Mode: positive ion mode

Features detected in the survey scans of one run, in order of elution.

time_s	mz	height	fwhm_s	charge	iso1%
230	108.968	1.8e1	24	-	-
230	109.975	1.4e1	20	-	-
230	384.850	1.3e1	12	-	-
230	185.998	1.0e1	18	-	-
230	176.967	4.1e0	7	-	-
232	300.881	1.2e1	9	-	-
232	109.518	5.1e0	10	-	-
232	426.847	4.1e0	8	-	-
233	135.978	1.7e1	20	-	-
233	181.935	1.2e1	7	-	-
233	159.976	8.1e0	11	-	-
233	161.981	4.1e0	5	-	-
234	102.512	1.1e1	13	-	-
234	119.969	9.6e0	6	-	-
235	100.964	1.9e1	17	-	-
235	298.873	1.1e1	6	-	-
235	110.986	1.0e1	12	-	-
235	223.071	1.0e1	17	-	-
236	118.968	1.1e1	10	-	-
236	100.644	3.0e0	10	-	-
237	267.907	1.1e1	9	-	-
237	295.902	6.1e0	6	-	-
240	128.963	1.8e1	15	-	-
240	135.981	1.5e1	12	-	-
240	158.010	1.3e1	24	-	-
240	339.836	8.1e0	7	-	-
240	166.968	6.1e0	4	-	-
241	112.020	1.2e1	8	-	-
241	159.970	1.0e1	11	-	-
241	241.889	4.1e0	10	-	-
242	380.854	8.1e0	8	-	-
242	102.100	6.1e0	14	-	-
243	153.971	7.1e0	10	-	-
243	258.909	4.7e0	5	-	-
244	187.937	1.3e1	9	-	-
244	313.921	1.1e1	14	-	-
244	252.867	5.1e0	10	-	-
245	183.977	5.1e0	9	-	-
246	103.967	8.8e0	18	-	-
247	181.934	1.0e1	11	-	-
247	124.961	8.1e0	9	-	-
248	109.972	1.3e1	11	-	-
248	146.962	9.1e0	13	-	-
248	184.933	8.1e0	10	-	-
248	445.780	7.1e0	8	-	-
251	112.963	1.7e1	27	-	-
251	147.940	1.3e1	6	-	-
251	223.075	9.1e0	12	-	-
252	141.996	1.8e1	6	-	-
252	482.201	5.3e0	9	-	-
252	108.914	5.1e0	7	-	-
253	304.874	1.2e1	7	-	-
253	195.928	5.1e0	8	-	-
254	185.997	1.2e1	21	-	-
255	109.972	1.2e1	6	-	-
255	124.969	1.0e1	19	-	-
256	185.940	1.4e1	13	-	-
256	153.967	1.3e1	27	-	-
256	392.309	6.1e0	11	-	-
257	145.935	1.5e1	13	-	-
258	385.852	6.1e0	7	-	-
258	149.031	4.1e0	7	-	-
258	128.035	4.1e0	10	-	-
259	211.441	5.1e0	5	-	-
261	179.001	1.9e1	49	-	-
261	182.969	1.5e1	6	-	-
261	112.022	1.4e1	4	-	-
261	144.975	1.3e1	8	-	-
261	135.939	4.1e0	18	-	-
262	100.962	1.7e1	8	-	-
262	329.828	5.1e0	11	-	-
263	187.933	1.8e1	19	-	-
263	298.878	8.7e0	7	-	-
263	149.035	8.1e0	6	-	-
263	285.857	7.1e0	5	-	-
263	223.995	7.1e0	8	-	-
263	111.982	5.1e0	11	-	-
264	112.964	1.6e1	26	-	-
264	146.967	7.0e0	13	-	-
264	155.012	6.4e0	13	-	-
265	161.975	8.1e0	27	-	-
266	159.973	9.1e0	4	-	-
266	118.967	7.9e0	6	-	-
267	223.081	1.1e1	11	-	-
268	267.908	1.4e1	10	-	-
269	108.521	1.2e1	17	-	-
269	313.923	1.1e1	8	-	-
270	130.975	2.0e1	13	-	-
270	184.928	9.1e0	9	-	-
272	124.966	1.1e1	12	-	-
273	182.968	1.9e1	11	-	-
273	112.022	1.4e1	6	-	-
274	102.013	4.1e0	6	-	-
275	188.985	6.1e0	11	-	-
276	143.000	1.8e1	21	-	-
276	110.981	1.4e1	21	-	-
276	380.859	9.4e0	7	-	-
279	144.973	1.1e1	10	-	-
279	172.144	1.1e1	8	-	-
280	158.012	1.3e1	9	-	-
